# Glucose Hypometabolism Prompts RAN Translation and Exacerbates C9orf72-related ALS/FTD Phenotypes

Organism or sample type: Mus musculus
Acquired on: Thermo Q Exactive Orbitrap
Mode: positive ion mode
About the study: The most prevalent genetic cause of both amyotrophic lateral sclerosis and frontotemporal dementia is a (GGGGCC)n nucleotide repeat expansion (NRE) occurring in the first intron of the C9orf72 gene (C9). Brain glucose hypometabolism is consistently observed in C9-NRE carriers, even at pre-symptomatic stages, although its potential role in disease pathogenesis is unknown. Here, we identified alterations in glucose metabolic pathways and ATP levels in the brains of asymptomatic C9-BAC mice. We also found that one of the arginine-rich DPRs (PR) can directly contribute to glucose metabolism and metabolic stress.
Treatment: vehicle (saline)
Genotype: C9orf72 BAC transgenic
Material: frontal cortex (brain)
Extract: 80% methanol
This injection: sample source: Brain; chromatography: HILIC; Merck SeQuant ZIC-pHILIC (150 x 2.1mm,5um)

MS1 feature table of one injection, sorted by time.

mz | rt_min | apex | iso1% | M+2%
208.990 | 6.77 | 4.3e4 | - | -
145.049 | 6.79 | 2.9e5 | - | -
100.112 | 6.79 | 8.3e4 | - | -
204.107 | 6.81 | 2.7e5 | - | -
204.144 | 6.81 | 1.8e5 | - | -
176.065 | 6.81 | 1.7e5 | - | -
180.044 | 6.81 | 6.9e4 | - | -
364.150 | 6.81 | 2.7e4 | - | -
171.145 | 6.81 | 2.5e4 | - | -
268.139 | 6.81 | 2.2e4 | - | -
154.086 | 6.83 | 1.0e5 | - | -
204.044 | 6.83 | 9.2e4 | - | -
106.086 | 6.83 | 7.5e4 | - | -
216.058 | 6.83 | 5.5e4 | - | -
255.118 | 6.83 | 5.2e4 | - | -
258.067 | 6.83 | 3.3e4 | - | -
125.090 | 6.83 | 2.4e4 | - | -
162.112 | 6.83 | 2.2e4 | - | -
204.156 | 6.85 | 1.4e5 | - | -
204.092 | 6.85 | 1.4e5 | - | -
88.112 | 6.85 | 1.3e5 | - | -
127.072 | 6.85 | 8.5e4 | - | -
684.199 | 6.85 | 3.8e4 | - | -
165.136 | 6.85 | 2.2e4 | - | -
102.091 | 6.88 | 3.3e5 | - | -
160.096 | 6.88 | 1.3e5 | - | -
112.075 | 6.88 | 9.3e4 | - | -
137.070 | 6.88 | 6.8e4 | - | -
122.547 | 6.90 | 3.6e4 | - | -
321.201 | 6.92 | 2.2e5 | - | -
178.133 | 6.92 | 1.9e5 | - | -
108.080 | 6.92 | 1.2e5 | - | -
186.112 | 6.92 | 7.3e4 | - | -
150.091 | 6.92 | 7.1e4 | - | -
217.154 | 6.92 | 6.6e4 | - | -
118.071 | 6.92 | 3.9e4 | - | -
313.051 | 6.94 | 2.2e5 | - | -
449.057 | 6.94 | 7.3e4 | - | -
118.096 | 6.94 | 6.1e4 | - | -
193.143 | 6.94 | 5.4e4 | - | -
